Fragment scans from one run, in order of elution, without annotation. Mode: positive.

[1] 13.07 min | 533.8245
133.084 3.7
146.092 3.4
155.098 2.8
177.111 4.8
199.125 5.6
221.136 2.3
287.179 2.1
323.865 2.4
455.953 2.1
533.825 100.0

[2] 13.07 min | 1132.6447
974.914 1.2
1025.231 0.8
1111.101 0.6
1122.113 0.7
1132.644 100.0

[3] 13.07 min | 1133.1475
698.368 0.5
728.421 0.6
1075.208 0.5
1133.146 100.0

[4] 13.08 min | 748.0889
133.082 0.6
232.135 0.8
586.459 1.8
718.749 0.9
742.082 1.4
743.060 1.9
743.736 0.6
743.918 0.8
746.534 1.8
748.090 100.0

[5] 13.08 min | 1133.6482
1132.116 0.9
1133.648 100.0

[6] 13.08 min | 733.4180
73.064 0.9
205.144 0.9
210.111 0.8
221.137 0.9
265.158 0.5
419.752 1.1
430.243 1.8
578.071 1.0
699.939 0.8
733.418 100.0

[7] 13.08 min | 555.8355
89.057 3.3
177.111 2.9
221.136 5.7
243.151 2.5
265.164 4.3
276.152 2.1
287.174 2.8
309.189 2.0
541.977 1.7
555.835 100.0

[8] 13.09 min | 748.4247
89.058 1.0
133.089 0.7
159.098 0.6
551.317 0.6
728.792 0.9
734.229 0.9
735.530 1.7
738.780 1.7
746.193 1.7
748.423 100.0

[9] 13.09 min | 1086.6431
221.140 0.6
311.191 0.7
639.266 0.6
701.368 0.6
705.412 0.7
858.381 1.3
1058.565 0.8
1077.645 0.7
1080.720 2.8
1086.643 100.0

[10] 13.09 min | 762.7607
81.066 0.8
307.129 0.9
601.152 1.6
647.762 1.7
690.641 1.7
704.225 0.9
719.861 1.7
738.071 1.7
757.457 1.7
762.762 100.0

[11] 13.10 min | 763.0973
89.057 0.8
419.256 1.8
527.294 0.8
577.846 0.5
723.245 0.5
733.829 0.5
742.035 1.8
756.426 0.6
756.775 0.6
763.095 100.0

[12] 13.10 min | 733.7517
144.077 1.1
166.090 0.9
177.111 2.0
199.092 1.1
320.679 1.5
518.988 2.5
627.588 1.0
677.786 2.5
713.348 1.0
733.750 100.0

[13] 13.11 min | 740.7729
89.061 4.8
133.082 3.4
221.138 2.9
265.145 3.0
529.818 1.7
603.855 2.8
726.095 1.7
727.021 1.7
734.045 3.2
740.773 100.0

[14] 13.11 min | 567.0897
177.113 3.0
221.138 6.2
243.153 2.3
426.930 3.0
485.298 2.4
500.297 2.0
555.947 1.9
561.558 1.9
563.676 1.9
567.092 100.0

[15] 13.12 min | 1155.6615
762.199 0.7
781.833 1.1
983.951 1.3
987.341 1.3
1155.661 100.0

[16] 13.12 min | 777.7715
345.869 1.9
676.144 1.3
712.664 2.0
748.396 1.4
762.758 1.2
767.456 1.9
767.696 1.9
770.141 1.9
775.921 1.9
777.771 100.0

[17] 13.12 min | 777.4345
166.089 1.5
534.899 1.7
642.629 0.9
703.760 0.8
743.508 1.7
761.734 1.1
767.931 1.8
770.423 0.9
775.828 1.7
777.435 100.0

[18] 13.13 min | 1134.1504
1132.542 1.0
1134.149 100.0

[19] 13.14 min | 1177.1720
1028.151 1.6
1032.219 1.3
1118.321 1.8
1121.006 0.7
1130.684 1.8
1169.548 0.5
1171.041 1.8
1175.594 1.8
1177.172 100.0

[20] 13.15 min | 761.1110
258.152 2.0
373.894 2.3
549.760 2.4
669.109 2.5
692.226 2.5
726.918 2.4
755.880 2.7
758.680 3.1
758.807 2.3
761.111 100.0

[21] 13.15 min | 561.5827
133.087 2.4
144.075 3.6
177.110 2.3
256.185 2.7
314.670 2.2
353.219 2.3
389.900 3.1
474.269 2.3
556.587 3.1
561.583 100.0

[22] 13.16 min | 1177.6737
835.261 1.9
875.993 1.8
1155.177 0.9
1173.770 0.9
1174.697 1.8
1175.222 1.9
1177.675 100.0

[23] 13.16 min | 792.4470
131.069 0.7
417.259 0.7
573.929 0.8
596.765 1.2
661.486 0.8
749.092 0.8
770.776 1.1
777.785 0.7
787.984 1.7
792.447 100.0

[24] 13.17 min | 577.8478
133.086 2.6
168.105 2.7
177.112 5.5
221.138 2.7
221.911 3.0
265.160 5.7
309.193 3.1
419.256 4.7
572.808 3.1
577.846 100.0

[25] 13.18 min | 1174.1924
309.191 1.4
850.522 2.8
850.730 3.0
1153.209 2.9
1168.842 3.2
1169.345 2.9
1170.733 1.0
1171.834 2.8
1172.640 0.9
1174.193 100.0

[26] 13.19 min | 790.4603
707.118 3.1
707.375 3.0
726.919 2.4
760.542 2.6
761.142 2.9
777.312 3.0
777.452 2.3
786.162 1.9
788.844 3.2
790.462 100.0

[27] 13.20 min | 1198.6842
1098.436 2.1
1098.543 0.5
1163.284 2.1
1163.594 0.7
1165.124 2.1
1191.047 0.7
1195.891 3.2
1196.075 0.6
1198.684 100.0

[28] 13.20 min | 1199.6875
911.843 1.8
1198.078 0.7
1198.170 1.9
1199.686 100.0

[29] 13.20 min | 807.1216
247.130 1.2
281.174 1.1
486.509 1.0
602.835 1.2
658.928 0.8
726.409 0.8
761.811 1.5
788.231 1.8
805.597 1.8
807.122 100.0

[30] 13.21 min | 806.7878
188.098 1.2
295.158 1.5
732.192 2.0
758.786 1.5
774.789 1.9
778.624 2.0
803.165 1.9
804.044 2.0
804.631 1.9
806.787 100.0

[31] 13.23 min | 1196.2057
323.991 1.0
705.962 1.4
930.049 3.1
930.635 1.8
1017.898 0.8
1065.102 1.8
1109.074 3.1
1119.978 3.1
1177.999 1.3
1196.205 100.0

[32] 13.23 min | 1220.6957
174.160 1.1
189.129 0.6
744.119 1.8
1150.722 1.9
1177.098 2.0
1218.869 2.2
1220.697 100.0

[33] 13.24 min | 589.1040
155.097 2.3
199.125 4.2
287.175 2.3
301.198 2.1
324.197 3.8
397.205 2.4
412.269 1.7
529.821 1.8
557.060 1.8
589.102 100.0

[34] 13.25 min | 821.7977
548.956 2.5
668.949 2.5
689.711 2.4
737.570 2.5
806.787 2.5
809.400 2.5
811.040 2.5
815.599 2.5
818.420 2.4
821.797 100.0

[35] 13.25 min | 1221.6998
728.360 3.2
780.757 3.5
1194.506 3.2
1203.515 3.2
1217.367 2.9
1217.857 3.5
1218.285 3.3
1218.408 3.9
1218.656 3.8
1221.700 100.0

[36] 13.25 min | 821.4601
179.100 1.0
457.248 1.3
531.283 1.2
595.093 2.8
595.318 2.7
667.604 2.1
729.813 2.3
734.577 0.9
749.091 2.3
821.461 100.0

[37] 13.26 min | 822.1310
501.019 2.7
738.076 3.2
790.275 3.2
790.700 2.3
793.174 3.2
799.145 3.2
799.300 3.4
808.091 3.2
808.896 3.3
822.132 100.0

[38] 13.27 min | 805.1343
366.703 3.3
684.603 3.3
736.415 3.3
778.971 3.3
797.029 3.3
801.192 3.3
802.608 3.6
802.972 3.6
803.550 3.2
805.135 100.0

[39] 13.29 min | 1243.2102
1187.003 2.5
1188.278 0.5
1237.972 1.2
1240.262 0.6
1240.717 3.0
1240.803 0.8
1241.237 0.5
1243.210 100.0

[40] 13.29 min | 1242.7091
897.533 1.2
1055.803 3.6
1072.471 2.5
1199.308 1.2
1215.621 3.4
1239.404 1.4
1240.685 3.5
1240.798 3.9
1241.042 3.0
1242.710 100.0

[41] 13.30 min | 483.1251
121.062 0.8
237.148 1.0
302.157 0.7
342.198 2.8
359.168 1.2
362.943 0.9
472.374 2.1
477.558 3.9
479.476 0.8
483.124 100.0

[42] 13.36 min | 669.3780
282.204 3.1
283.207 6.9
409.162 27.9
410.165 35.0
524.545 7.5
653.874 4.4
660.660 4.4
662.332 7.5
666.133 7.7
669.379 100.0

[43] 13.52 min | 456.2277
133.082 5.3
298.166 4.6
423.826 1.6
423.851 2.3
432.334 2.1
433.241 5.6
439.204 3.7
449.282 1.9
454.723 5.3
456.230 100.0

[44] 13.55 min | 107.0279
59.005 1.7
63.025 3.8
74.931 15.0
75.004 15.3
75.030 1.2
77.019 8.9
89.017 4.3
107.028 100.0

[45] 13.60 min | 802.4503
107.051 3.7
791.935 4.4
792.255 4.3
796.495 4.3
798.652 3.9
798.702 5.4
799.166 4.4
799.975 4.4
800.321 4.3
802.447 100.0

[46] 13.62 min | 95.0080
62.981 5.6
64.993 2.3
92.991 45.3
95.008 100.0

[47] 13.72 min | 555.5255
256.261 12.7
281.262 3.7
282.259 100.0
555.525 86.9

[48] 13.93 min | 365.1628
254.860 4.1
259.127 6.6
271.136 5.0
333.137 100.0
346.882 12.0
365.159 38.9

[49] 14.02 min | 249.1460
57.068 92.6
117.071 35.7
142.910 46.8
185.983 16.8
190.960 9.5
193.017 46.8
198.946 75.0
198.961 86.0
198.993 8.4
230.955 100.0

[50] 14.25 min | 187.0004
84.956 4.7
138.978 13.7
154.963 9.3
155.000 22.4
156.989 39.6
157.069 20.0
165.047 30.0
168.993 28.0
171.082 11.1
187.002 100.0

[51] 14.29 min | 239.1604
57.067 78.2
81.029 28.4
84.961 100.0
99.015 38.5
105.034 97.2
111.041 94.0
127.993 87.5
188.930 52.5
210.067 38.7
239.161 73.9

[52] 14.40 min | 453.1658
55.053 16.3
238.077 10.4
247.070 12.3
251.877 15.9
295.102 11.3
320.975 14.8
351.163 19.0
407.221 15.3
409.219 13.3
453.166 100.0

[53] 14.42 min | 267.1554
56.964 80.5
56.978 13.7
81.068 50.4
109.098 76.2
174.928 77.6
179.145 100.0
208.977 38.1
210.159 27.7
212.935 29.8
216.935 89.1

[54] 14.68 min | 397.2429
89.060 45.3
177.107 41.4
265.164 100.0
309.184 65.5
324.195 27.2
331.201 81.7
353.213 73.2
367.888 36.2
389.391 37.4
397.245 77.7

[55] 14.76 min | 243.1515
89.055 11.2
133.087 34.5
177.111 25.7
178.113 11.9
199.126 9.3
204.115 16.1
210.943 21.9
214.969 6.4
225.043 7.3
243.148 100.0

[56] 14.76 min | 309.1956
80.055 29.0
87.045 22.6
115.035 21.5
133.087 22.2
177.111 64.9
190.119 16.7
199.124 27.0
221.138 100.0
235.791 20.6
265.162 35.6

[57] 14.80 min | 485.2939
133.085 21.5
199.124 16.1
265.167 17.5
331.204 19.7
432.466 13.2
439.741 13.2
449.103 13.1
453.226 15.0
463.278 13.4
485.296 100.0

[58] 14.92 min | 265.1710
89.059 28.7
124.080 35.4
131.070 26.2
155.096 57.1
177.113 54.9
187.109 14.5
199.125 26.5
221.139 100.0
243.151 31.4
257.993 38.1

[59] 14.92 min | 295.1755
133.085 3.4
237.133 7.0
259.156 9.9
262.917 4.4
262.981 10.7
263.934 4.7
270.240 3.5
278.018 8.6
279.045 4.0
295.177 100.0

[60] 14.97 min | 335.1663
82.941 1.1
271.117 1.5
288.870 5.2
304.043 4.7
317.210 4.3
319.108 3.8
326.769 4.8
335.164 100.0

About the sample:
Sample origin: Mus musculus
Mass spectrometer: 6545 Q-TOF LC/MS
Treatment: ARDS, engineered EVs (IL10)
Extract: chloroform-methanol-water (1:3:1)
Latitude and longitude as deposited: 40.00 N, 83.02 W
Material: bronchoalveolar lavage fluid
Health: ARDS
Title: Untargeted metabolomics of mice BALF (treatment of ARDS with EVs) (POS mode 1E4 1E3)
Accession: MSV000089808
